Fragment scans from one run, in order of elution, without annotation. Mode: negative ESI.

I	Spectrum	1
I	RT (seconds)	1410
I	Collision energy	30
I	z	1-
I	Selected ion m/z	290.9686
#mass Abund
59.0139 10
60.0173 5
61.9882 100
127.0011 9
188.8254 4
267.0221 4
//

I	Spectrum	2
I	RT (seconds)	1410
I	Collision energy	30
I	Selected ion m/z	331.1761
#mass Abund
51.4272 37
54.2591 35
59.0139 100
61.9883 40
150.5704 39
210.6303 35
210.9686 34
//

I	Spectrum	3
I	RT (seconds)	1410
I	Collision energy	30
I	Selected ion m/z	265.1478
#mass Abund
57.5333 10
68.2628 8
68.5189 10
121.0295 100
202.9772 9
212.4830 11
265.1463 46
//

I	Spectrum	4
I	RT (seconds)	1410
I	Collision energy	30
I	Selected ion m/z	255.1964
#mass Abund
255.2047 3
255.2328 100
//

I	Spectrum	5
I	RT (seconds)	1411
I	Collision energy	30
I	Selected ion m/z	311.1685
#mass Abund
83.0247 38
87.1212 30
102.9247 30
155.8644 30
176.0639 30
180.0349 34
223.2072 100
267.1966 45
311.1685 100
//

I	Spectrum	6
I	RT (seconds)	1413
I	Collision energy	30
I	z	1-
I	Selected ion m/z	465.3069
#mass Abund
52.1172 11
59.0137 100
160.1535 10
177.5141 11
405.2854 29
//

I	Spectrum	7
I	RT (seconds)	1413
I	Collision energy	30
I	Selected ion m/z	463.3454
#mass Abund
59.0138 32
71.9651 13
283.2638 100
403.3100 15
//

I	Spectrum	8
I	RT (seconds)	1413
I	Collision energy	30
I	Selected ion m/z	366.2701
#mass Abund
59.0139 20
83.0766 15
100.0207 17
119.9470 89
121.0293 100
141.0171 21
143.9914 19
203.0331 70
269.3335 18
284.2681 86
//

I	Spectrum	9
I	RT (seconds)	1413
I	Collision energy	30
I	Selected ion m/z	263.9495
#mass Abund
71.9721 76
98.3194 85
112.9145 100
211.1154 91
//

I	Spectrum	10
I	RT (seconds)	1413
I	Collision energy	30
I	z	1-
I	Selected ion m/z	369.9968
#mass Abund
59.0138 100
61.9884 62
99.0090 46
122.1275 26
122.1399 32
126.8901 27
141.0171 53
//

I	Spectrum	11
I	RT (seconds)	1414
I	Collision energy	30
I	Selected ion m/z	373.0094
#mass Abund
59.0139 33
61.9882 100
101.8675 17
127.0019 43
141.0171 26
143.9916 28
222.7458 19
//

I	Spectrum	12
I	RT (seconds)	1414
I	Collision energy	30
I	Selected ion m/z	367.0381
#mass Abund
70.0219 10
121.0293 100
141.0169 17
166.1672 8
203.0319 48
284.2683 24
308.9690 15
//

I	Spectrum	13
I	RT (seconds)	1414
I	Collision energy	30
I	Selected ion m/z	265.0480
#mass Abund
86.0625 10
121.0293 100
144.7634 10
//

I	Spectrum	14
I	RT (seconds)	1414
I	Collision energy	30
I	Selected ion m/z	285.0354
#mass Abund
59.0138 17
121.0293 100
141.0171 6
181.2153 5
203.0330 30
212.0468 7
245.7858 4
//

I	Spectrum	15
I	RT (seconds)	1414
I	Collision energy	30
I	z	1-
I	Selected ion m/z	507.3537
#mass Abund
54.4315 20
59.0139 100
80.9983 20
207.3556 19
238.4911 21
301.5965 21
//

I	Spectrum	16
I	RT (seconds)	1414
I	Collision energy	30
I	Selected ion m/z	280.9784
#mass Abund
61.9081 23
116.9721 100
//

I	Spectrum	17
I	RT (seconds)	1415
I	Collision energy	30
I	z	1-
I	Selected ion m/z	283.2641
#mass Abund
283.1828 1
283.2640 100
283.3281 1
283.3466 1
//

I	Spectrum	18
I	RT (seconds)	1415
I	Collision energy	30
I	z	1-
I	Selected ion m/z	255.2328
#mass Abund
255.2037 3
255.2327 100
//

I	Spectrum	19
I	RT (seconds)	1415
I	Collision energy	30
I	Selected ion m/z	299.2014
#mass Abund
59.0138 55
64.9265 16
217.0029 39
299.2020 100
//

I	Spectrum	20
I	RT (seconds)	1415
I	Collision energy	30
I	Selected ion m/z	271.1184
#mass Abund
77.9313 68
93.1050 63
172.8055 65
201.0653 66
271.1190 100
//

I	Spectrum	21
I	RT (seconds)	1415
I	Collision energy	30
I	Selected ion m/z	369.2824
#mass Abund
59.0140 53
61.9882 28
99.0087 52
111.0434 21
119.9476 25
141.0177 41
146.9657 26
278.2876 23
287.9974 22
308.7009 26
369.2856 100
//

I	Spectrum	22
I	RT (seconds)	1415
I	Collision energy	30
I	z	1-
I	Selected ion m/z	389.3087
#mass Abund
59.0139 100
143.9913 4
//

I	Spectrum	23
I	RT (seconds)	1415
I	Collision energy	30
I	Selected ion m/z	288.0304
#mass Abund
59.0138 100
185.9622 5
203.9731 10
227.9733 15
228.9819 3
//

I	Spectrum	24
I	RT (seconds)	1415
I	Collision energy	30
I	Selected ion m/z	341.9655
#mass Abund
94.5993 12
112.9854 100
119.9475 21
163.6957 14
219.8641 15
//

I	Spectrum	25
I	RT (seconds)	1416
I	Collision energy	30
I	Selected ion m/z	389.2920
#mass Abund
59.0138 100
143.9914 4
//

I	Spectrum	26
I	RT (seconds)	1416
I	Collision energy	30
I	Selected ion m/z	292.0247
#mass Abund
59.0139 62
61.9884 100
134.8846 20
193.1605 47
210.0340 20
226.1689 21
248.2027 63
260.7722 21
//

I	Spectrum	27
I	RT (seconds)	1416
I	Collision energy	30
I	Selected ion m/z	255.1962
#mass Abund
255.2046 2
255.2327 100
//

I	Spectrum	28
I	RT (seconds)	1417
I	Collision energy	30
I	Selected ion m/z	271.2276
#mass Abund
51.0251 51
114.9993 47
148.8444 54
271.2255 100
//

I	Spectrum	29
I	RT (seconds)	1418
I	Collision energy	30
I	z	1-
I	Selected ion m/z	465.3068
#mass Abund
59.0136 100
61.9884 16
172.9692 14
405.2876 39
//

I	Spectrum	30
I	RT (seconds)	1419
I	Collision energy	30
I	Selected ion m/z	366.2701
#mass Abund
50.0384 18
119.9467 72
121.0290 100
126.9090 14
143.9914 25
195.8736 17
203.0326 57
272.8725 17
283.2642 21
284.2668 85
307.9688 20
337.1057 15
//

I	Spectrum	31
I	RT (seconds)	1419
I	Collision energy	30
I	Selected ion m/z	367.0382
#mass Abund
59.0138 9
61.9881 3
119.9470 3
121.0293 100
121.9440 3
141.0167 14
203.0324 51
283.2651 3
284.2677 19
285.2708 4
308.9698 8
324.9633 3
//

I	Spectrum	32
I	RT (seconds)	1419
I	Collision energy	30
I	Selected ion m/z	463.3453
#mass Abund
59.0139 35
181.8365 11
283.2645 100
403.3047 17
//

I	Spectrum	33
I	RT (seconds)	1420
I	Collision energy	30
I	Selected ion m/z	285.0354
#mass Abund
59.0137 16
121.0294 100
141.0165 11
191.1073 6
203.0324 35
226.1814 5
//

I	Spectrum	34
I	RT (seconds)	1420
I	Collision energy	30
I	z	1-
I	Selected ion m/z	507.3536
#mass Abund
54.8483 19
59.0138 100
124.7886 19
431.6676 19
447.3322 29
//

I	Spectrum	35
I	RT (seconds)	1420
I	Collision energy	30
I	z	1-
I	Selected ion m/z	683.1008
#mass Abund
151.0762 92
248.6230 77
266.0297 100
392.0482 79
//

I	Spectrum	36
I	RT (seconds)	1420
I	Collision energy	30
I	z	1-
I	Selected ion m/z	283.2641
#mass Abund
283.1829 1
283.2641 100
283.3462 1
//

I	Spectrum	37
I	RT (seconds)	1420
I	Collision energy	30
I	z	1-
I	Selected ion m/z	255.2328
#mass Abund
255.2328 100
//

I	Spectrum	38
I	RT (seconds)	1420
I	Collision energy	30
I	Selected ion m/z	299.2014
#mass Abund
59.0136 41
61.0874 14
61.0914 13
121.0289 18
217.0041 47
219.1765 14
299.2013 100
//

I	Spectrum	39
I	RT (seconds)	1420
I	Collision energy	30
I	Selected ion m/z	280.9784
#mass Abund
116.9722 100
127.0612 21
141.1180 17
//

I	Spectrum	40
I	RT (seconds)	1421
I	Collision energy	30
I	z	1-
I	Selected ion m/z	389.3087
#mass Abund
59.0139 100
143.9913 4
//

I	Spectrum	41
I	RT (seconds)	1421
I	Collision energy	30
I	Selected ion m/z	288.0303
#mass Abund
59.0138 100
185.9627 5
203.9734 10
227.9731 15
228.9799 4
//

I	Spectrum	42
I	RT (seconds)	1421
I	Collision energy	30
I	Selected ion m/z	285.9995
#mass Abund
59.0138 100
122.0336 15
175.0590 10
225.9807 13
//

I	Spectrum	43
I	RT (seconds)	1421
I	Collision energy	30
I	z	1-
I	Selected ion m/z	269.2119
#mass Abund
225.4395 15
269.2126 100
//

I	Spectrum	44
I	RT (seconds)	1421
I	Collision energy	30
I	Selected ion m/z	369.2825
#mass Abund
59.0138 58
61.9881 25
141.0178 20
146.9663 56
369.2853 100
//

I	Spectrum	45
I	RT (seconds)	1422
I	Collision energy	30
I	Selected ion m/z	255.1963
#mass Abund
255.2040 3
255.2327 100
//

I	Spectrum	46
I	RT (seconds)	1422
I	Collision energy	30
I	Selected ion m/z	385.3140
#mass Abund
50.1136 63
147.6564 75
340.6855 61
369.2819 100
385.3150 94
//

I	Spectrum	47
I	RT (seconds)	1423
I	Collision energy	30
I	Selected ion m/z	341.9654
#mass Abund
59.0137 13
61.9882 22
68.9956 16
91.0222 2
92.9281 3
112.9854 100
119.9467 21
196.9951 2
239.0412 9
259.1208 3
281.0872 6
281.2503 4
282.0905 3
299.2607 2
//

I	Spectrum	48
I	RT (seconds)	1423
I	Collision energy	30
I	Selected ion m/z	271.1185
#mass Abund
71.4914 87
74.9705 83
75.7238 100
129.1857 83
//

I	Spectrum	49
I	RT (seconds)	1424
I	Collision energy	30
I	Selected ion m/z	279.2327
#mass Abund
121.0300 7
279.2326 100
//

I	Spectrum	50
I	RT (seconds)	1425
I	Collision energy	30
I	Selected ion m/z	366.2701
#mass Abund
94.9143 15
119.9466 74
121.0292 100
165.0524 17
203.0327 47
284.2687 51
308.9723 17
//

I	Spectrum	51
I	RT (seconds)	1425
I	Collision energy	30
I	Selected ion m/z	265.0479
#mass Abund
53.2153 8
53.2768 8
66.7223 9
68.2215 7
96.7662 7
111.5636 8
121.0293 100
194.4227 8
//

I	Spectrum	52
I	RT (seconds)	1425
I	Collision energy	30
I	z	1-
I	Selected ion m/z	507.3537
#mass Abund
57.4758 16
59.0138 100
63.3893 21
78.7282 14
132.6432 19
139.9877 18
216.9964 16
//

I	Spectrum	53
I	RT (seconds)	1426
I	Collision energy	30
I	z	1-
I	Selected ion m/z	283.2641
#mass Abund
283.2642 100
283.3467 1
//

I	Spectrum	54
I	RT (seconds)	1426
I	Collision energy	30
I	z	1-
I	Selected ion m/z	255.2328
#mass Abund
255.2050 2
255.2327 100
//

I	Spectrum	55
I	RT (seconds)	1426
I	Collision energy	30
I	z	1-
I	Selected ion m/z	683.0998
#mass Abund
156.2382 100
206.6515 79
246.2341 89
372.4861 93
//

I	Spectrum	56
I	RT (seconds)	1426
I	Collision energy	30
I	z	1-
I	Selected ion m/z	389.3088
#mass Abund
59.0139 100
143.9912 4
//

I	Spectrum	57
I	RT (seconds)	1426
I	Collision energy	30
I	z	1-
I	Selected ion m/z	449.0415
#mass Abund
116.7873 16
121.0295 53
141.0169 43
203.0327 100
304.6131 16
//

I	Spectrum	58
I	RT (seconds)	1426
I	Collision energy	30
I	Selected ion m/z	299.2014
#mass Abund
59.0139 62
217.0034 43
299.2010 100
//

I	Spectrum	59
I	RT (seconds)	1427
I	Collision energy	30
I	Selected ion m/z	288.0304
#mass Abund
59.0139 100
185.9625 2
203.9730 15
227.9731 17
228.9804 4
//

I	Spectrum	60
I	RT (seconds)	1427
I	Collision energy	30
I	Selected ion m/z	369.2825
#mass Abund
59.0139 55
61.9883 52
99.0089 45
141.0167 34
146.9673 32
217.1104 15
302.3134 17
369.2825 100
//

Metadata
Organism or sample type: Caenorhabditis elegans
Mass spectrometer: Thermo Orbitrap ID-X Tribrid
Time: day 1 adult
Genotype: osm-8(dr170) mutant
Method: negative mode lipidomics, C18
Material: whole worms (day 1 adults)
Medium: NGM plates with OP50, 51 mM NaCl
This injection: sample source: C.Elegans tissue
Study: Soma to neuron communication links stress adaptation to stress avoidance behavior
